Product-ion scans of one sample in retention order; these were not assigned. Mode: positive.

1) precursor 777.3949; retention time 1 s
Mass|I
201.1861|0.09
359.2066|0.06
377.1456|0.12
401.2855|0.83
402.2554|0.15
419.3284|0.06
559.2939|0.07
577.3370|0.38
578.3513|0.08
601.4124|1.00
602.3865|0.28
603.4034|0.11
759.3784|0.08

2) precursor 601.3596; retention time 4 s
Mass|I
201.1204|0.10
283.1437|0.05
301.1990|0.06
385.2558|0.20
401.2611|1.00
402.2597|0.20
419.3026|0.21
483.2358|0.04
500.2592|0.20
501.2722|0.09
503.4152|0.17
583.3647|0.06

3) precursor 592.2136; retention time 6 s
Mass|I
137.0205|0.09
162.0422|0.24
430.1815|0.07
456.1557|1.00
457.1710|0.17

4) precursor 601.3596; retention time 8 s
Mass|I
201.1640|0.06
301.1532|0.06
319.2638|0.05
385.2713|0.26
386.2737|0.05
401.2939|1.00
402.2809|0.20
403.3434|0.06
419.2274|0.23
420.3007|0.05
501.2728|0.05
503.4129|0.26
504.3647|0.07
583.3634|0.04
584.3138|0.05

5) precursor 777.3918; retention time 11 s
Mass|I
201.1184|0.10
359.1893|0.06
377.2104|0.10
401.2822|0.89
402.2819|0.15
419.3083|0.06
559.2838|0.05
577.2921|0.41
578.3297|0.10
601.3854|1.00
602.3979|0.29
603.4193|0.11
759.4117|0.10

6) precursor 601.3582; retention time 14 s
Mass|I
201.1180|0.10
283.1307|0.04
301.2321|0.06
319.3698|0.04
385.2620|0.20
401.2929|1.00
402.2785|0.18
419.2725|0.19
483.2965|0.04
500.2679|0.23
501.2616|0.09
503.4853|0.16
583.4185|0.04

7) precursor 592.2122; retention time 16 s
Mass|I
136.9964|0.08
162.0787|0.26
430.1954|0.06
456.1774|1.00
457.1906|0.18

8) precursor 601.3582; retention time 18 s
Mass|I
201.1221|0.06
301.1985|0.05
319.2453|0.05
385.2844|0.24
386.2649|0.05
401.2686|1.00
402.2794|0.21
403.3011|0.06
419.2481|0.20
420.3220|0.05
501.2446|0.06
503.3982|0.22
504.3721|0.06
584.3395|0.04

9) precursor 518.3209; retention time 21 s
Mass|I
200.1117|0.59
201.1090|0.21
298.8384|0.08
301.2890|0.08
318.2346|0.55
319.2813|0.91
320.2538|0.12
334.2094|0.04
385.2859|0.06
400.2009|0.48
401.2802|0.32
484.3036|1.00
485.3434|0.28
486.3727|0.06
500.2369|0.07
501.2196|0.05
502.2539|0.08
503.1020|0.05

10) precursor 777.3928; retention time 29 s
Mass|I
201.1287|0.08
359.1726|0.05
377.2314|0.12
401.2703|0.87
402.2568|0.18
419.3107|0.07
559.3019|0.05
577.3229|0.41
578.3181|0.11
601.4016|1.00
602.4001|0.31
603.4135|0.19
677.2698|0.05
759.3885|0.10

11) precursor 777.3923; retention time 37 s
Mass|I
201.1084|0.07
359.1868|0.05
377.1957|0.09
401.2802|0.81
402.2419|0.16
419.3153|0.06
559.3263|0.05
577.3095|0.38
578.2946|0.12
601.3925|1.00
602.3638|0.28
603.3929|0.17
677.3104|0.04
679.3920|0.04
759.4229|0.09

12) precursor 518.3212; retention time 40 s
Mass|I
200.1170|0.54
201.1237|0.21
298.8094|0.09
301.2215|0.08
318.1997|0.61
319.2748|0.95
320.2858|0.13
334.2031|0.05
385.3841|0.07
400.2369|0.46
401.2832|0.28
402.3268|0.06
484.3296|1.00
485.3561|0.27
486.3408|0.05
499.3010|0.05
500.3421|0.07
501.2963|0.05
502.2900|0.07
503.1229|0.05

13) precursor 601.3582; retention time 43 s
Mass|I
201.1992|0.08
301.1159|0.06
319.2812|0.05
385.2911|0.26
401.2820|1.00
402.2822|0.21
403.2847|0.05
419.2490|0.23
501.2579|0.11
503.3956|0.23
504.4146|0.04
583.3658|0.06
584.3165|0.05

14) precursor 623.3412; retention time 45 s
Mass|I
323.2079|0.19
329.1143|0.04
405.2892|0.04
406.2969|0.09
423.2550|0.44
424.2681|0.10
441.2945|0.06
506.3246|0.08
523.3073|1.00
524.3518|0.28
525.3667|0.07
540.3207|0.13
605.3267|0.06
606.3371|0.55
607.3494|0.14

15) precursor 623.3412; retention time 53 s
Mass|I
323.2440|0.20
329.2560|0.05
406.2658|0.11
423.2796|0.46
424.3147|0.10
441.3176|0.06
506.3203|0.09
523.3408|1.00
524.3419|0.28
525.3379|0.06
540.2715|0.12
541.3032|0.04
603.3656|0.04
605.3145|0.06
606.3658|0.51
607.3604|0.15

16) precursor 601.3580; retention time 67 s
Mass|I
201.1159|0.08
301.2090|0.06
319.2529|0.05
385.2743|0.25
401.2812|1.00
402.2776|0.19
403.2807|0.06
419.2393|0.23
483.2064|0.04
501.2642|0.10
503.3868|0.21
583.4374|0.05

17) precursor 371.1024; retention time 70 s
Mass|I
239.1191|0.11
259.0258|0.05
324.3517|0.05
355.0715|1.00
356.0639|0.17

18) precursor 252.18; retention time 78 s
Mass|I
84.0348|0.51
101.0764|0.07
102.0673|0.13
119.0793|0.26
139.1145|0.06
168.2040|0.05
185.0868|1.00
186.1922|0.13
201.1379|0.39
233.1934|0.07
235.1737|0.13

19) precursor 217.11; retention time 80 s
Mass|I
97.1205|0.05
111.1393|0.05
116.0401|0.28
117.1063|0.05
127.0906|0.28
129.1686|0.27
130.0995|0.05
143.1384|0.04
147.1073|0.12
155.1187|0.05
173.0798|0.09
185.1786|0.06
187.1039|0.05
189.0802|0.06
191.0280|0.33
197.0238|0.13
199.1277|1.00
200.1064|0.39
201.0835|0.22

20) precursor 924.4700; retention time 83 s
Mass|I
862.5671|0.04
888.4260|0.06
904.5138|0.05
906.4628|1.00
907.4900|0.42
908.4755|0.12

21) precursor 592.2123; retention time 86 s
Mass|I
137.0479|0.09
162.0768|0.20
355.0993|0.04
430.1983|0.07
456.1771|1.00
457.1501|0.18

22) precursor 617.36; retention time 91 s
Mass|I
200.1035|0.43
201.2082|0.10
219.2355|0.04
300.1960|0.05
301.2234|0.07
318.2143|0.06
319.3023|0.07
400.2207|0.65
401.3358|0.55
402.3808|0.06
417.2407|0.11
418.2950|0.83
419.3677|1.00
437.3153|0.05
483.3087|0.05
499.5265|0.06
500.2839|0.33
501.2875|0.21
503.3393|0.04
516.1876|0.15
518.2885|0.12
519.3703|0.50
541.3077|0.04
569.3754|0.05
571.3823|0.06
579.4669|0.05
583.4533|0.08
584.2540|0.36
585.3282|0.13
597.2933|0.19
598.5310|0.24
599.3817|0.59
600.3159|0.30
601.3492|0.09

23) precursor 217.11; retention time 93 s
Mass|I
72.1030|0.08
97.0687|0.04
116.0851|0.25
127.1190|0.22
129.0190|0.25
130.0300|0.05
147.0239|0.09
155.1017|0.08
173.1230|0.09
185.1032|0.05
187.0282|0.04
189.0773|0.06
191.0309|0.27
197.0630|0.11
199.1063|1.00
200.1234|0.33
201.0874|0.19

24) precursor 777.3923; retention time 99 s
Mass|I
201.2592|0.07
359.1792|0.04
377.1799|0.10
401.2604|0.91
402.2404|0.18
419.2900|0.07
559.2637|0.06
577.3241|0.45
578.2976|0.13
601.4222|1.00
602.4048|0.33
603.4252|0.23
604.4589|0.05
677.2732|0.05
679.4620|0.05
759.3556|0.11
760.4116|0.05

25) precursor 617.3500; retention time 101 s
Mass|I
200.0864|0.40
201.1652|0.08
300.2263|0.05
301.2703|0.06
318.2029|0.07
319.3478|0.05
400.1944|0.58
401.2625|0.52
402.4121|0.04
414.9774|0.05
417.3532|0.10
418.3161|0.89
419.2905|1.00
437.2116|0.06
483.1624|0.05
499.5453|0.06
500.3074|0.37
501.2801|0.19
502.2994|0.04
516.3607|0.11
517.4873|0.04
518.3144|0.11
519.3876|0.40
527.5353|0.05
571.2682|0.07
572.2999|0.06
579.3522|0.08
580.4323|0.04
583.6563|0.08
584.3293|0.35
585.2216|0.12
597.3546|0.11
598.4131|0.22
599.3596|0.65
600.3450|0.31
601.4107|0.11

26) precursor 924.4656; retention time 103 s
Mass|I
888.5045|0.05
906.4894|1.00
907.5009|0.44
908.4900|0.13

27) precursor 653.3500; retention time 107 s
Mass|I
423.2986|0.04
521.3359|0.04
523.2786|0.12
537.2272|0.08
538.3148|0.05
540.3507|0.10
554.2606|0.07
619.3901|0.06
621.3335|1.00
622.3550|0.35
623.3392|0.04
634.3080|0.05
635.2690|0.07
636.2904|0.07
637.2972|0.08

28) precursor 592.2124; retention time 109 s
Mass|I
137.0299|0.08
162.0795|0.19
355.0486|0.05
430.2290|0.06
456.1676|1.00
457.1844|0.16

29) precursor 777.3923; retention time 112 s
Mass|I
201.2005|0.06
359.1956|0.05
377.2122|0.10
401.2676|0.85
402.3056|0.18
419.3494|0.08
559.2779|0.06
577.2864|0.43
578.3010|0.11
601.3926|1.00
602.3804|0.31
603.4150|0.21
604.4062|0.05
679.4205|0.06
759.3102|0.11
760.4142|0.05

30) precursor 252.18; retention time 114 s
Mass|I
84.0628|0.51
101.0840|0.08
119.1619|0.26
139.0298|0.04
168.1356|0.05
185.2191|1.00
186.2264|0.11
193.2227|0.06
201.0988|0.41
202.0994|0.06
233.1806|0.06
234.1740|0.04
235.1644|0.12

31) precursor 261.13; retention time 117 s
Mass|I
84.0934|0.06
185.0414|0.21
201.1114|1.00
202.1252|0.11
243.1478|0.08
244.1301|0.07

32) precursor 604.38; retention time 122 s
Mass|I
201.1465|0.07
267.2516|0.04
301.1889|0.06
385.2702|0.94
386.3082|0.20
401.3035|0.45
402.2636|0.84
403.3011|0.23
404.2702|0.05
419.2885|0.70
420.3032|0.15
484.3090|0.05
501.1941|0.09
502.3177|0.06
503.4125|1.00
504.4373|0.26
505.4505|0.06
584.3353|0.14
585.3489|0.16
586.3967|0.05

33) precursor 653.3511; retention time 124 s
Mass|I
521.2973|0.05
523.3126|0.12
537.3777|0.08
538.3726|0.05
540.3701|0.10
554.2563|0.07
619.3317|0.06
621.3445|1.00
622.3649|0.35
623.4038|0.06
633.2075|0.04
634.3057|0.04
635.3434|0.06
636.4219|0.07
637.3406|0.08

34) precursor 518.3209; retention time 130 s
Mass|I
200.0697|0.48
201.1333|0.12
301.1812|0.05
318.2076|0.34
319.2625|0.60
385.2867|0.04
400.1800|0.30
401.2589|0.15
409.1926|0.17
410.1965|0.05
484.3379|1.00
485.3610|0.25

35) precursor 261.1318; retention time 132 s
Mass|I
185.0426|0.18
201.0763|1.00
202.1538|0.11
243.2624|0.07
244.2124|0.06

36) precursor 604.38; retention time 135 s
Mass|I
201.2054|0.07
219.1400|0.05
301.1814|0.06
303.2720|0.09
385.2849|0.96
386.2896|0.20
401.2890|0.42
402.2688|0.78
403.3206|0.23
404.2680|0.04
419.2339|0.75
420.3661|0.19
501.2409|0.08
502.3287|0.06
503.4341|1.00
504.4112|0.23
505.3816|0.04
584.3040|0.14
585.3337|0.12
586.3092|0.04

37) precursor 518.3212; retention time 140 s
Mass|I
200.0871|0.50
201.1175|0.13
301.1810|0.06
318.2163|0.31
319.3446|0.55
385.2816|0.05
400.2259|0.26
401.2848|0.14
409.1945|0.19
410.2205|0.05
484.3217|1.00
485.3448|0.25
498.3345|0.05

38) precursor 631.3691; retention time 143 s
Mass|I
400.2031|0.06
434.4124|0.11
484.4085|0.05
500.2104|0.07
518.2943|0.07
599.2301|1.00
600.2496|0.27
601.3345|0.06
612.3073|0.05
613.4185|0.04
615.4156|0.05

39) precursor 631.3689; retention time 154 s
Mass|I
284.1964|0.04
400.2464|0.06
434.3122|0.13
484.3438|0.05
500.3370|0.07
518.3574|0.06
598.6349|0.09
599.2612|1.00
600.2585|0.24
601.3514|0.06
612.2491|0.05
613.3337|0.05
614.3409|0.05
615.3331|0.05

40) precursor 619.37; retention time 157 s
Mass|I
200.1497|0.19
201.1455|0.08
319.2927|0.04
386.3070|0.05
400.2085|0.47
401.2710|0.62
402.3611|0.11
409.1772|0.28
417.1686|0.05
418.3172|0.60
419.2687|1.00
420.3114|0.18
423.2659|0.09
434.2819|0.05
435.3656|0.04
444.1660|0.05
500.2897|0.23
501.2945|0.13
502.2783|0.06
516.3541|0.05
518.3165|0.09
519.4346|0.85
520.4521|0.18
521.4654|0.05
522.6280|0.05
523.3114|0.42
540.2729|0.16
584.3530|0.05
585.3412|0.06
586.4761|0.08
598.7311|0.06
599.3875|0.33
600.2870|0.26
601.3218|0.15
602.3916|0.08
603.3771|0.05

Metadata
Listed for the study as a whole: Streptomyces cattleya RLe1, Streptomyces mobaraensis RLe3, Streptomyces albospinus RLe7, Kitsatospora nipponensis RLe10
Instrument: Thermo Finnigan LTQ-FT-ICR
Study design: Endophytic actinobacteria from Lychnophora ericoides were grown alone and in pairwise co-culture with the fungus Coniochaeta sp. FLe4 or other strains on solid ISP-2. Metabolic profiles were compared by molecular networking to find metabolites induced by microbial interaction.
Preparation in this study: Colonies excised from agar plates, extracted with ACN/MeOH or ACN/water (with or without formic acid), sonicated, centrifuged; UPLC C18 coupled to MicrOTOF-QII, positive ESI, data-dependent MS/MS.
Treatment: monoculture (no partner)
Medium: ISP-2 agar
Data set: Lychnophora Endophytes Coculture 01
MassIVE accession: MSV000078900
